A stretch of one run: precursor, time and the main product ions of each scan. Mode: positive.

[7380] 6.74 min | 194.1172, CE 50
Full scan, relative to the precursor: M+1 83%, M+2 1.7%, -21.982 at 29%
58.0650 = 334, 107.0490 = 210, 117.1065 = 90, 135.0438 = 999, 194.1180 = 602

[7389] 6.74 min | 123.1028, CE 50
59.0676 = 175, 76.0942 = 999, 80.0496 = 95, 123.1030 = 42

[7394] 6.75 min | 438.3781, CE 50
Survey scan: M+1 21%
65.9877 = 999, 68.0373 = 882, 268.8814 = 844, 381.6826 = 995

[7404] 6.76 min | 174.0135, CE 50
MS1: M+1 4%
40.7932 = 999, 44.7158 = 950, 64.7584 = 830, 73.3566 = 807, 93.9650 = 838, 114.0959 = 870

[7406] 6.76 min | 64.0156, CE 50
48.2225 = 999

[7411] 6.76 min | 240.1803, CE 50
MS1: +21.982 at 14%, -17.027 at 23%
55.2427 = 897, 63.6051 = 964, 102.8307 = 999, 178.9647 = 939

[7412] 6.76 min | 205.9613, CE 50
49.0869 = 893, 54.9815 = 961, 66.4433 = 973, 94.7384 = 999, 127.4048 = 823, 130.5555 = 957,
136.5119 = 893

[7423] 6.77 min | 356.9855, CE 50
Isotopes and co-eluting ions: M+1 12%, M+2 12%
52.4063 = 838, 65.1652 = 871, 147.6656 = 852, 157.0596 = 875, 277.2914 = 904, 290.5830 = 999

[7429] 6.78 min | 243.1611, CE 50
58.0651 = 169, 58.9425 = 97, 67.9178 = 108, 217.1913 = 97, 243.1602 = 999

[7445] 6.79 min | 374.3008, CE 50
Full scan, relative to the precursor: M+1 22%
52.6871 = 937, 61.5837 = 822, 102.4463 = 932, 122.3612 = 999

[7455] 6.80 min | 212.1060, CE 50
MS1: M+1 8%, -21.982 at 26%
55.0825 = 426, 58.0653 = 711, 83.9488 = 450, 152.9385 = 376, 153.8112 = 368, 167.1537 = 497,
168.0693 = 999

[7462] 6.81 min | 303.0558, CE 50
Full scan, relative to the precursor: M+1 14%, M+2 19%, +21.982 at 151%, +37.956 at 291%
56.8485 = 957, 64.4250 = 893, 65.7941 = 814, 67.6938 = 821, 73.8722 = 946, 103.9347 = 959,
115.8936 = 929, 116.5711 = 917, 121.3798 = 999

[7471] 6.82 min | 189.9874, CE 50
52.2386 = 837, 57.3811 = 872, 91.4553 = 868, 100.0112 = 806, 102.1961 = 837, 104.9227 = 999,
106.9093 = 927, 185.2859 = 825, 185.4655 = 954

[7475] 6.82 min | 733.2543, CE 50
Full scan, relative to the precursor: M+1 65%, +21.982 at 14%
145.8377 = 167, 497.1433 = 458, 498.1516 = 503, 557.1655 = 599, 616.1747 = 999

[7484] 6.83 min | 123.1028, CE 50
59.0676 = 143, 76.0941 = 999, 80.0494 = 12, 123.1034 = 32

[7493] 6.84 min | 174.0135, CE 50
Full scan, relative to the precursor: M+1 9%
41.0297 = 839, 64.0012 = 971, 132.0951 = 999, 140.9834 = 882

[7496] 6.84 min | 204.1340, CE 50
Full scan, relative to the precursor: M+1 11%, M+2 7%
66.6960 = 439, 85.0285 = 999, 94.0804 = 349, 148.0799 = 363

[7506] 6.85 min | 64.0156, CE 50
41.8385 = 904, 42.3570 = 857, 43.8194 = 877, 46.6523 = 999, 48.0762 = 907, 51.2763 = 882,
52.2461 = 934, 53.3761 = 832, 55.6177 = 843, 56.6617 = 883

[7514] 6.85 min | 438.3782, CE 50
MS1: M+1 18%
50.0423 = 793, 58.4512 = 896, 89.0601 = 792, 89.6220 = 999, 89.7439 = 871, 212.4968 = 768,
248.6351 = 747, 366.3993 = 759

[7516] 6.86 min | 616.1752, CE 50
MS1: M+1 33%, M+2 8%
468.1036 = 39, 481.1115 = 17, 482.1156 = 55, 483.1243 = 112, 496.1396 = 38, 497.1415 = 382,
498.1496 = 650, 557.0497 = 20, 557.1623 = 699, 616.1757 = 999

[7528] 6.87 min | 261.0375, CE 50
62.9279 = 844, 70.1310 = 845, 84.7358 = 836, 141.7672 = 931, 158.1196 = 999

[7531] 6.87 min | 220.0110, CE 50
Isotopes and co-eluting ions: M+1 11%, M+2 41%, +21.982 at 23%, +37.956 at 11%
94.5037 = 872, 121.9426 = 999, 174.0069 = 921, 177.1087 = 910

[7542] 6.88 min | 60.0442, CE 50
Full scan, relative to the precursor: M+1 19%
42.0338 = 16, 42.8066 = 10, 43.0178 = 397, 44.3264 = 11, 52.7476 = 11, 60.0443 = 999

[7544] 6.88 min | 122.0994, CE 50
58.0645 = 159, 75.0907 = 999, 76.0942 = 350, 122.0968 = 457

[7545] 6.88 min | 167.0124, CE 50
59.9102 = 483, 84.9597 = 999, 103.8519 = 506

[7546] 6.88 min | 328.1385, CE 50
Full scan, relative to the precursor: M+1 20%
52.4149 = 870, 55.0279 = 999, 59.3965 = 820, 67.8204 = 890, 132.0857 = 908, 192.3850 = 944,
231.2011 = 893

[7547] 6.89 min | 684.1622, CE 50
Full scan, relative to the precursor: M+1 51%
116.6814 = 999, 128.1402 = 943, 301.7436 = 894

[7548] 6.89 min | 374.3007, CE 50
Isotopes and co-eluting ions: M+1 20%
52.8472 = 999, 67.3429 = 913, 85.8293 = 878, 200.7190 = 970

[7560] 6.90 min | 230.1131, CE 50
58.0649 = 407, 59.0730 = 366, 60.0808 = 580, 69.0847 = 333, 70.0651 = 999, 71.0684 = 418,
143.0905 = 386, 230.1135 = 684

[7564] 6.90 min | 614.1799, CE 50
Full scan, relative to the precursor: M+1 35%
127.8927 = 128, 495.1471 = 347, 496.1572 = 556, 555.1678 = 535, 614.1796 = 999

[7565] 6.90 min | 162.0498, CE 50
58.0651 = 792, 59.0729 = 999, 65.9289 = 180, 154.0449 = 159

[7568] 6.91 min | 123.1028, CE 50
59.0675 = 147, 76.0941 = 999, 80.0494 = 12, 123.1029 = 34

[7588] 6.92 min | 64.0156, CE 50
48.0005 = 768, 59.3773 = 999

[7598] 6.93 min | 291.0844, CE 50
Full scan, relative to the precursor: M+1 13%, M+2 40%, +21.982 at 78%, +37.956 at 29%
50.9303 = 831, 99.6595 = 999, 124.9841 = 770, 193.0257 = 953, 220.4627 = 874, 277.4452 = 906,
282.6092 = 839

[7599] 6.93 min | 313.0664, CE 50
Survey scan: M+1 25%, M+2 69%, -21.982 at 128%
67.2341 = 801, 70.5569 = 895, 77.3709 = 879, 88.7312 = 999, 97.2877 = 741, 119.2219 = 760,
169.7919 = 803

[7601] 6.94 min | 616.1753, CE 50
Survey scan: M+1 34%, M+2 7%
468.0997 = 42, 470.1180 = 16, 481.1108 = 20, 482.1196 = 69, 483.1274 = 117, 496.1353 = 34,
497.1417 = 401, 498.1498 = 529, 557.1625 = 607, 616.1757 = 999

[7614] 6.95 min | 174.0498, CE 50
51.9313 = 203, 58.0652 = 458, 96.9820 = 215, 114.0915 = 999, 174.0498 = 243

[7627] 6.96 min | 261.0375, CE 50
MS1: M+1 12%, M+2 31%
51.9317 = 882, 220.0103 = 999, 244.7479 = 959, 259.1860 = 868

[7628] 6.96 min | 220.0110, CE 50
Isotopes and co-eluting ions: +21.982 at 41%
131.9400 = 999

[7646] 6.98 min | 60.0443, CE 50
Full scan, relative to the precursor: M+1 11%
42.0337 = 25, 43.0178 = 379, 60.0443 = 999

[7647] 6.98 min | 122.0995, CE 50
50.5915 = 313, 64.4704 = 285, 75.0909 = 999, 76.0943 = 655, 122.0964 = 699

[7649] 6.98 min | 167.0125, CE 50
40.1669 = 999, 46.8980 = 927, 68.0009 = 931, 94.5712 = 791, 135.3496 = 756, 139.6806 = 782

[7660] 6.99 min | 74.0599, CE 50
46.0650 = 999, 74.0600 = 119

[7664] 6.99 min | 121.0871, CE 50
63.0744 = 25, 64.0447 = 30, 74.0785 = 999, 110.1211 = 33, 121.0872 = 218

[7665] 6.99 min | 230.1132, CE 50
58.0652 = 459, 70.0652 = 999, 71.0686 = 754, 97.1072 = 294, 142.0868 = 435, 143.0895 = 814,
214.7656 = 315, 230.1129 = 450

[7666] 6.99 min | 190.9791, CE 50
46.2175 = 726, 52.4431 = 653, 74.3453 = 748, 87.4415 = 722, 105.9625 = 999, 141.0840 = 734,
149.1039 = 754

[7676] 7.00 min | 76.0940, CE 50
45.8524 = 228, 46.1603 = 217, 49.3054 = 228, 55.0368 = 216, 59.0676 = 660, 68.9643 = 216,
76.0939 = 999

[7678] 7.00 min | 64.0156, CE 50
44.6200 = 945, 58.7855 = 999

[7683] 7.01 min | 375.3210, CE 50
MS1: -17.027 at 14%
73.1673 = 774, 87.0809 = 847, 96.7016 = 907, 153.7048 = 999

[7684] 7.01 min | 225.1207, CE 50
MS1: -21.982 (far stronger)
56.5237 = 635, 68.0084 = 663, 80.6398 = 711, 89.8438 = 651, 166.4096 = 849, 207.1104 = 999

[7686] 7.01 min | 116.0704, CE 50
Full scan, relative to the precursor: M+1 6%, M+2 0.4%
70.0651 = 999, 116.0705 = 353

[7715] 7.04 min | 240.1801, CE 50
53.1471 = 999

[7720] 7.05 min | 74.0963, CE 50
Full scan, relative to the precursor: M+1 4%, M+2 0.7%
46.0651 = 108, 74.0963 = 999

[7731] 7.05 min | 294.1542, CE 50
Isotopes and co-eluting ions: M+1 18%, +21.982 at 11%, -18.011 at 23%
59.1452 = 937, 87.9562 = 992, 135.5801 = 951, 143.1171 = 999, 218.4691 = 967, 284.8301 = 947

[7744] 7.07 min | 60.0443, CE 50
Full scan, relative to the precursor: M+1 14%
42.0337 = 23, 43.0178 = 363, 60.0443 = 999

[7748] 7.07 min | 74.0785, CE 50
46.0650 = 999, 56.0494 = 54

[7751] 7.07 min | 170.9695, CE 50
46.0651 = 999, 72.0446 = 811, 83.0856 = 437, 89.0708 = 627, 110.8777 = 347, 134.9853 = 356,
149.9088 = 328

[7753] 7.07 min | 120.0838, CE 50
49.8506 = 102, 57.2864 = 99, 73.0752 = 987, 74.0784 = 999, 81.3176 = 98, 92.6892 = 116,
94.2269 = 90, 103.5212 = 92, 107.5187 = 101, 120.0837 = 527

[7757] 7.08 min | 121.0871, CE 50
74.0784 = 999, 121.0872 = 290

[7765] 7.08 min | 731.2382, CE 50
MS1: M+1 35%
107.9733 = 140, 306.9931 = 165, 483.1190 = 266, 497.1427 = 346, 498.1495 = 470, 557.1634 = 918,
616.1766 = 999

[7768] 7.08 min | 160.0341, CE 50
58.0650 = 243, 88.0756 = 999, 160.0331 = 86

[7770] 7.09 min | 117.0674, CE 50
58.0650 = 11, 70.0650 = 280, 71.0683 = 999, 72.0807 = 17, 100.1119 = 15

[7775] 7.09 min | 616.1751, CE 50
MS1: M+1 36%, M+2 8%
468.1027 = 65, 482.1170 = 106, 483.1241 = 158, 484.1383 = 32, 496.1322 = 50, 497.1412 = 470,
498.0556 = 36, 498.1495 = 849, 557.1624 = 857, 616.1761 = 999

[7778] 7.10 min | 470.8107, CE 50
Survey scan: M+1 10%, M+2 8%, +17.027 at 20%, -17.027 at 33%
72.7283 = 946, 96.4097 = 999, 116.3890 = 797, 228.1176 = 849, 283.0484 = 939, 429.3103 = 975

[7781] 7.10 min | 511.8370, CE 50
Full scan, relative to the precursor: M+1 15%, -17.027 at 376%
78.1051 = 742, 113.8505 = 999, 121.1623 = 711, 150.1487 = 780, 386.2491 = 716

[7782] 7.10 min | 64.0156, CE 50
40.1567 = 999, 42.8521 = 914, 44.5866 = 852, 47.5746 = 973, 52.0013 = 991, 53.1960 = 823,
53.5020 = 886, 55.4330 = 814, 59.3141 = 877, 60.5275 = 966

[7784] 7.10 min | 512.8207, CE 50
55.1419 = 928, 66.8483 = 967, 87.7638 = 969, 140.0066 = 882, 197.6724 = 916, 342.6589 = 936,
451.7597 = 999

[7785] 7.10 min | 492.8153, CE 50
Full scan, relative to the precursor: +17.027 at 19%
97.6285 = 999, 100.6858 = 945, 159.0684 = 880, 233.6499 = 863, 262.7798 = 853

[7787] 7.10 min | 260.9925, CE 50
70.0648 = 999, 111.0918 = 480, 143.0030 = 531

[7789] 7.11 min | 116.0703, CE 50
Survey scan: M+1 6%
70.0650 = 999, 116.0704 = 369

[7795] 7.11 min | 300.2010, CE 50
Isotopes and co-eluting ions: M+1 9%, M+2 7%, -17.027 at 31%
51.8299 = 758, 53.3725 = 753, 71.9998 = 699, 76.8583 = 883, 197.7095 = 999, 213.5804 = 822,
274.1378 = 886

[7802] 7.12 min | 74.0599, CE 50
46.0651 = 999

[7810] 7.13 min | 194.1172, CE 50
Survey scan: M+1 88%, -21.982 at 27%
58.0650 = 252, 107.0494 = 210, 135.0442 = 999, 194.1168 = 650

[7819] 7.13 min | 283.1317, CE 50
83.3933 = 262, 88.9175 = 320, 100.0239 = 295, 107.4026 = 351, 168.0692 = 999

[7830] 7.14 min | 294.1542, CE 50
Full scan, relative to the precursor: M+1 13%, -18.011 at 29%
55.1862 = 999, 69.7639 = 908, 71.8347 = 979, 76.5372 = 876, 130.5555 = 906, 234.5456 = 954

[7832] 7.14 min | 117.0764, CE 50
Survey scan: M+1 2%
70.0650 = 278, 71.0683 = 999, 117.0741 = 365

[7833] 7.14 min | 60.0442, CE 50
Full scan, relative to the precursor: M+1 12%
42.0338 = 16, 43.0178 = 350, 50.4042 = 11, 60.0443 = 999

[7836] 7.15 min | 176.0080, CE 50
73.8077 = 999, 112.0726 = 995

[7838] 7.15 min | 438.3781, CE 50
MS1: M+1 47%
52.6580 = 813, 58.7751 = 980, 82.5055 = 931, 84.2013 = 999, 211.6228 = 956

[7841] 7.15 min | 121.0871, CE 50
74.0785 = 999, 121.0873 = 293

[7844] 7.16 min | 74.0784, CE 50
46.0651 = 745, 56.0495 = 38, 74.0785 = 999

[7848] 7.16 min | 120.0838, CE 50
73.0751 = 999, 74.0785 = 771, 108.8572 = 54, 120.0838 = 459

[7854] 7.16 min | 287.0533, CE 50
50.0111 = 532, 69.0607 = 513, 97.0050 = 563, 177.0675 = 999

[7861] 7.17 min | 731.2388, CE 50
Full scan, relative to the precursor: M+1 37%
101.9773 = 62, 127.9433 = 52, 330.8705 = 59, 483.1281 = 71, 497.1447 = 278, 498.1520 = 544,
557.1599 = 618, 616.1738 = 999

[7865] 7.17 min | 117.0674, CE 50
70.0651 = 258, 71.0683 = 999

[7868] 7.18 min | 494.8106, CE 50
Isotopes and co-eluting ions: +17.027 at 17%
223.4059 = 999

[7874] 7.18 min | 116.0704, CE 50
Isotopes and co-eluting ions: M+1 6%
70.0651 = 999, 116.0705 = 351

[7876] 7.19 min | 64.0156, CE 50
44.6996 = 994, 45.2534 = 999, 57.4647 = 876

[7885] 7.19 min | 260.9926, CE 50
70.0655 = 999, 73.3358 = 504, 75.9549 = 517, 98.4731 = 554, 156.5609 = 570

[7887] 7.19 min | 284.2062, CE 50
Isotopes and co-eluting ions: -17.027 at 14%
68.2750 = 972, 72.7997 = 993, 83.0126 = 807, 88.6138 = 999, 92.0602 = 968

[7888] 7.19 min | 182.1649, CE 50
54.3833 = 888, 61.7814 = 874, 67.4156 = 999, 75.0014 = 957, 94.0866 = 939, 110.5613 = 923,
139.1234 = 894

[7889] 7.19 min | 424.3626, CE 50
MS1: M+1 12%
52.3152 = 908, 63.1039 = 999, 72.4453 = 870

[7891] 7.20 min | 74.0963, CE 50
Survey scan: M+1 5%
46.0651 = 98, 74.0964 = 999

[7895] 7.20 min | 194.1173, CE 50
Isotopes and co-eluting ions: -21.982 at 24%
58.0652 = 336, 107.0492 = 248, 135.0439 = 999, 194.1174 = 584

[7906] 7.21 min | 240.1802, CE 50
52.4635 = 578, 58.0651 = 999, 68.8333 = 575, 76.0369 = 507

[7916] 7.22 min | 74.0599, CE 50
46.0651 = 999, 74.0600 = 107

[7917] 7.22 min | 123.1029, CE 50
59.0675 = 203, 60.0302 = 120, 76.0943 = 999, 80.0496 = 530, 113.9547 = 121

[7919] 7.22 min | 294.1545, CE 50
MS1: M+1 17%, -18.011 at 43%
52.8221 = 849, 52.8424 = 844, 52.8462 = 999, 99.0751 = 854, 101.2018 = 848, 236.1585 = 983,
260.2619 = 830

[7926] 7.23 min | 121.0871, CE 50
74.0785 = 999, 121.0873 = 293

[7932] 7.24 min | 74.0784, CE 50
46.0650 = 999

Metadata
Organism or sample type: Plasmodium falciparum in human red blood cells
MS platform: Thermo Orbitrap Exploris 240
Sample: dose: 41 µM; time: 12 h; strain: PfD7-GFP; material: red blood cells; health: infected; chromatography: HILIC; Atlantis Premier BEH Z-HILIC (100 x 2.1mm, 1.7um)
Title: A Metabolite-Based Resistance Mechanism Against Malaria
